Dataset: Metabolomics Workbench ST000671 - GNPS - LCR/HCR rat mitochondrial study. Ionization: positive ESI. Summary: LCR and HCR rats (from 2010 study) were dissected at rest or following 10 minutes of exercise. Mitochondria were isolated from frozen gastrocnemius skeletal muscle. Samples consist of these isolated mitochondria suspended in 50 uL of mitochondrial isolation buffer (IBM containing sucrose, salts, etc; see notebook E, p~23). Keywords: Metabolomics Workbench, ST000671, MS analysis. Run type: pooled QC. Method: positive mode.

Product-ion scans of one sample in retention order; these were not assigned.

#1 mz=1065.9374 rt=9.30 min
391.2878[100]
808.5945[55]
675.6682[39]
781.5569[32]
1005.8593[27]
1065.9352[23]
600.5199[21]
781.5392[18]
766.5450[12]
780.5413[6]
184.0728[6]
640.6164[5]
113.1339[2]

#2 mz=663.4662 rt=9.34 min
607.3961[100]
495.2638[96]
551.3350[93]
576.4127[51]
439.2088[33]
562.3912[25]

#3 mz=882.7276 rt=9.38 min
882.7192[100]
88.1133[13]
88.0769[3]
818.6150[1]
491.3878[1]

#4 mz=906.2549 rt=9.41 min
906.2562[100]
355.0678[17]
429.0889[15]
341.0168[4]
415.0415[3]
281.0526[2]
221.0850[2]
889.2324[1]
341.0343[1]
207.0329[1]
295.0949[1]
111.0915[1]

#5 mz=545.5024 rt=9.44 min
545.5063[100]
528.3844[4]
353.3208[1]
88.1124[1]
100.1138[1]

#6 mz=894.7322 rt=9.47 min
894.7322[100]
100.1131[16]
83.0859[1]
834.5820[1]
891.8835[1]

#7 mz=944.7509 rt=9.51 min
944.7537[100]
599.5048[20]
491.3734[17]
788.6428[9]
759.6408[8]
799.6695[8]
501.3979[6]
781.6313[6]
771.6137[3]
742.6102[3]
503.4124[3]
463.3808[3]
787.6375[3]
507.3690[3]
798.6566[2]
900.6642[2]
744.6120[2]
769.6023[2]
447.3533[2]
782.6535[1]
675.5483[1]
598.4935[1]

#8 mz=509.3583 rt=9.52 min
509.2795[100]
509.3643[89]
509.4376[15]
509.4822[5]

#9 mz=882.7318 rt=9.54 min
882.7225[100]
88.1133[27]
197.0789[14]
88.0763[6]
823.5100[5]
822.4318[5]
491.3864[4]
822.5322[4]
879.9424[3]
865.7026[3]
826.5911[2]
184.0662[2]
100.1079[1]
654.5423[1]

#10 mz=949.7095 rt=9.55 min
949.7125[100]
793.5918[73]
764.5865[34]
793.6261[24]
849.6080[17]
749.5609[17]
804.6145[15]
803.6103[14]
903.7133[10]
795.5969[10]
806.6434[10]
849.6477[9]
792.5821[9]
804.5905[9]
889.4532[6]
837.5898[5]
805.6528[5]
806.6025[4]
791.0887[4]
889.6089[3]
845.5782[3]
805.6227[3]

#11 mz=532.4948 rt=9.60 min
515.3565[100]
532.4932[77]
515.4124[35]
403.2321[29]
277.2153[20]
233.1891[11]
329.2127[9]
133.0854[9]
143.0170[7]
321.2445[6]
165.0901[6]
177.1115[5]
89.0603[4]
121.0639[3]
209.1161[3]
495.9520[3]
123.1183[3]
315.1739[2]
57.0726[2]

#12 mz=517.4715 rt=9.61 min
517.4725[100]
123.1172[6]
480.9229[2]
57.0720[1]
515.8518[1]

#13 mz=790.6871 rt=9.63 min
790.6857[100]
184.0723[52]
649.5207[33]
605.5569[18]
493.4283[15]
519.4344[13]
730.4487[13]
545.4524[10]
772.5369[7]
491.4056[6]
385.2773[5]
517.4318[5]
601.5085[5]
575.5176[4]
772.5636[4]
573.4854[3]
756.5571[3]
577.5255[3]
575.4854[2]
547.4756[2]
533.4641[2]
261.2228[2]

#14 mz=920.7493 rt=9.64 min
920.7556[100]
575.5013[14]
775.6733[11]
491.3710[7]
501.3962[6]
467.3713[6]
757.6396[5]
477.3896[3]
764.6344[3]
651.5345[2]
860.5829[2]
479.4158[2]
574.4962[2]
262.2285[2]
763.6503[2]
221.0833[2]
313.2744[2]
573.5047[2]
820.6816[2]
295.1021[1]
735.6445[1]
720.6156[1]

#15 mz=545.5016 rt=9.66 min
545.5011[100]
508.9604[6]
123.1151[6]
425.1173[6]
413.2652[4]
462.2779[3]
359.2097[2]
528.4238[2]
527.3148[2]
527.4607[2]
81.0731[2]
528.3865[1]
154.1156[1]

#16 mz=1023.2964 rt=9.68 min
1023.3069[100]
59.0619[4]
723.5720[3]
875.6831[2]
723.5374[2]
987.8150[2]
652.5456[2]
603.5445[2]
988.8015[2]
705.5394[1]
635.5332[1]
603.5085[1]
1005.1592[1]
793.6157[1]
987.8653[1]
578.5835[1]
237.1288[1]

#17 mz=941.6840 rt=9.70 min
941.6879[100]
785.5655[42]
756.5638[37]
796.6021[25]
881.5706[17]
672.4751[15]
895.6663[13]
784.5779[12]
797.6128[10]
829.5529[10]
881.5358[7]
841.5894[7]
856.5797[6]
741.5543[6]
841.6215[4]
477.3334[4]
895.6984[3]
596.4702[3]
924.7140[2]
816.5725[2]
801.5699[2]
880.5122[2]

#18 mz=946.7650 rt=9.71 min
946.7648[100]
601.5209[15]
801.6863[10]
491.3730[8]
783.6490[7]
493.3889[7]
503.4106[5]
790.6506[4]
761.6485[4]
501.3940[4]
505.4279[3]
789.6483[2]
800.6743[2]
677.5587[2]
465.3940[2]
600.5133[2]
507.3673[1]
262.2295[1]
599.5056[1]
533.4199[1]
746.6185[1]
846.6797[1]

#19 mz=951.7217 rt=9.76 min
795.6086[100]
951.7250[87]
766.6063[30]
851.6328[16]
905.7172[16]
794.5982[16]
806.6414[13]
807.6506[10]
751.5859[9]
851.6608[6]
682.5172[6]
805.6405[4]
891.5492[4]
797.6400[3]
623.4896[3]

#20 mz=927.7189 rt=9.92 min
927.7321[100]
771.6084[52]
537.3878[27]
782.6188[17]
827.6486[14]
727.6004[11]
881.7068[6]
827.6080[6]
100.1137[6]
770.6215[6]
671.5312[5]
658.5120[5]
742.6029[5]
881.7592[5]
782.6465[4]
771.6338[4]
769.5981[3]
742.6298[3]
782.6632[1]
781.6163[1]

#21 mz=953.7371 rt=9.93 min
953.7367[100]
797.6274[62]
853.6570[36]
907.7346[21]
808.6456[19]
768.6166[12]
766.6060[12]
684.5231[11]
795.6147[10]
682.5013[8]
807.6550[7]
753.5955[5]
807.6315[4]
885.6696[4]
669.5083[4]
794.6265[4]
809.6808[3]
768.5849[3]
846.5252[3]
841.6145[3]
808.6845[3]
796.6398[3]

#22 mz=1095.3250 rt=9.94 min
1095.3394[100]
59.0592[2]

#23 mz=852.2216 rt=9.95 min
852.2190[100]
612.8920[38]
548.7780[29]
547.7542[21]
611.8855[13]
800.6345[13]
549.7784[11]
548.7393[11]
610.8823[7]
567.5804[6]
546.7590[2]
88.1124[2]

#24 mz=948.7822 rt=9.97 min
948.7880[100]
603.5258[13]
679.5679[5]
791.6628[4]
493.4002[4]
763.6823[4]
603.5502[4]
491.3689[4]
493.3814[4]
495.4208[3]
651.5320[3]
601.5187[3]
888.6659[3]
836.6432[3]
803.6818[3]
767.6503[3]
931.7666[2]
462.3538[2]
792.6890[2]
763.6531[2]
262.2231[2]
602.5029[2]

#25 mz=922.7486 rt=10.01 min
905.7524[100]
576.5109[76]
603.5332[52]
625.5190[45]
623.4959[34]
601.5208[30]
602.5126[29]
575.4930[22]
623.5175[15]
599.4919[15]
59.0632[12]
603.5108[11]
223.1479[9]
837.6650[9]
575.5303[7]

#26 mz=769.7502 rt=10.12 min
769.7564[100]
696.6725[15]
628.5334[9]
495.4351[3]
341.3074[2]
696.6531[2]
184.0734[1]

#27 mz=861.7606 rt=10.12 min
861.7711[100]
59.0644[5]

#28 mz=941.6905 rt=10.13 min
941.6844[100]
941.4144[46]
941.7305[40]
941.8009[31]
941.7039[30]
941.6511[5]
941.7652[5]

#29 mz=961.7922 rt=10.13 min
961.7991[100]
903.7215[47]
876.6842[26]
876.7215[13]
59.0664[9]
546.5100[7]
325.2189[3]

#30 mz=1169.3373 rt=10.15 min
1169.3331[100]
59.0616[3]

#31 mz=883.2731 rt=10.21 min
883.2761[100]
579.8163[29]
578.8206[23]
611.8807[17]
580.8384[14]
809.7831[8]
610.8672[7]
610.8958[7]
600.5096[7]
809.7614[7]
577.8145[7]
612.8728[4]
610.8510[2]
579.7922[2]

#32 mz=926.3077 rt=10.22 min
926.3031[100]
651.5225[32]
628.5423[16]

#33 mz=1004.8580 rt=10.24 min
1004.8524[100]
919.7020[17]
100.1144[9]
903.7600[3]
662.4752[2]
637.4928[2]
325.2111[2]
638.5035[2]
100.1284[1]

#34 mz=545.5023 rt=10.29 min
545.4993[100]
508.9682[4]
123.1167[2]

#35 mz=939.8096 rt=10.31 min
939.8077[100]
854.7250[11]
879.7454[6]
59.0615[3]
857.7518[3]
854.6832[3]
854.7534[3]
879.6871[1]

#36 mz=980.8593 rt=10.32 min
980.8597[100]
963.7280[26]
100.1124[7]
655.4830[3]
291.2271[2]
626.5082[2]
635.5540[2]
655.5005[2]
945.8295[1]
853.7220[1]
83.0870[1]
945.7947[1]

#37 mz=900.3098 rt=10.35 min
578.5233[100]
626.5233[99]
601.5213[93]
900.3191[59]
577.5174[56]
882.7580[55]
552.5066[47]
603.5362[36]
551.5013[33]
600.5075[30]
625.5185[26]
883.7726[21]
595.8479[17]
596.8540[16]
599.5080[13]
313.2701[13]
579.5265[13]
864.7561[11]
627.5268[9]
287.2347[9]
575.5092[8]
625.4951[8]

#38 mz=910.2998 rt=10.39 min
910.2977[100]
606.8454[22]
607.8542[19]
605.8408[17]
608.8596[14]
609.8655[12]
610.8705[11]
611.8822[7]
612.8846[3]
836.7981[1]
613.8785[1]
604.8160[1]
613.9030[1]

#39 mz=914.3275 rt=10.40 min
914.3246[100]
610.8710[49]
609.8650[44]
611.8781[35]
612.8844[20]
613.8891[8]
608.8591[4]
614.8947[1]

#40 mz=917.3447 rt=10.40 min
612.8838[100]
917.3420[78]
613.8906[67]
611.8785[13]
614.8945[7]

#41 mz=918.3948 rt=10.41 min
613.8896[100]
612.8849[18]
614.8970[17]

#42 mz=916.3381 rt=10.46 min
916.3379[100]
611.8788[61]
612.8849[53]
613.8907[21]
610.8716[6]
614.8972[3]

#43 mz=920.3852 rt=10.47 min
615.8975[100]
614.8940[88]
613.8886[35]
616.9058[6]
612.8842[4]
611.8824[3]
632.8510[3]

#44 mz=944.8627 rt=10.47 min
944.8576[100]
920.2964[14]
100.1129[4]

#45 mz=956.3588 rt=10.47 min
956.3586[100]
59.0655[6]
605.5477[3]

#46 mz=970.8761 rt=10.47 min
970.8665[100]
845.5489[9]
88.1134[5]
935.7493[5]
761.4975[3]

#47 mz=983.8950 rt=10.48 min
100.1125[100]
697.5277[23]
101.1152[20]
88.1152[17]

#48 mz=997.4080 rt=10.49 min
997.4118[100]
100.1131[15]
102.1272[1]

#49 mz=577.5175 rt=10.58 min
577.5189[100]
560.3867[33]
447.2545[5]
448.2683[4]
278.2203[4]
233.1897[3]
133.0842[3]
89.0612[2]
121.0624[2]
166.0945[2]
234.1930[2]
121.0954[1]
366.2618[1]

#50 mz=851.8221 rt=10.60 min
578.5202[100]
552.5062[50]
577.5154[49]
551.5035[28]
550.4904[7]
580.5389[5]
549.4893[4]
579.5364[3]

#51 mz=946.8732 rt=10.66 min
946.8733[100]
642.9297[17]
641.9263[10]
644.9414[5]
643.9284[5]
643.9564[5]
611.8901[5]
88.1145[4]
613.8770[3]
609.8768[2]
100.1111[2]
610.8915[2]
611.8679[2]
861.7291[2]
825.8235[2]
645.9604[2]
641.8775[2]
610.8514[1]
851.7543[1]
825.7902[1]
643.9120[1]
612.8885[1]

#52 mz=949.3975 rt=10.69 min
949.3987[100]
644.9377[45]
612.8860[26]
645.9541[18]
613.8915[11]
614.8887[3]
643.9562[2]
611.8771[2]
930.9034[1]
825.7920[1]

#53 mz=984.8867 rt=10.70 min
984.8987[100]
100.1149[19]
699.5259[6]

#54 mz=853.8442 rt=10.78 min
853.8362[100]
580.5369[21]
579.5333[10]
552.5062[10]
551.5018[6]
566.5216[5]
780.7554[3]
565.5193[2]
714.7061[1]

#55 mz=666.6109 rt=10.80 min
369.3499[100]
649.4389[25]
253.1417[7]
243.2077[7]
631.5454[6]
161.1356[4]
191.1812[3]
233.1847[2]
215.1708[2]
184.0641[2]

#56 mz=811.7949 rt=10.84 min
811.8026[100]
738.7000[10]
672.6531[3]
184.0760[3]
738.7480[2]
184.0628[1]
123.1118[1]

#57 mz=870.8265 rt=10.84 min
870.8307[100]
582.5416[43]
581.5437[39]
583.5472[26]
580.5399[12]
827.8430[3]
579.5536[3]
579.5239[2]
783.5630[1]
769.5651[1]
827.8100[1]

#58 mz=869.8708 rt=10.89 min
581.5408[100]
582.5440[79]
580.5377[58]
579.5321[13]

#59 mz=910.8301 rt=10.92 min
797.7753[100]
579.5364[47]
653.5474[47]
797.8078[42]
625.4935[12]
625.5262[12]
817.5196[11]
59.0616[9]
608.5733[9]
580.5389[6]
60.0807[3]

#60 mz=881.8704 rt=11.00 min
881.8605[100]
580.5367[17]
594.5512[10]
579.5334[9]
608.5671[6]
593.5510[5]
607.5656[3]
808.7852[2]
742.7444[1]
552.5032[1]

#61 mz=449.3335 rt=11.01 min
449.3352[100]
59.0618[18]
88.1139[5]
102.1258[3]

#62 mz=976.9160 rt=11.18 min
976.9164[100]
853.8415[24]
882.8770[7]
100.1125[7]

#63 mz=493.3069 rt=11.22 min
493.3130[100]
102.1281[48]
103.1308[12]
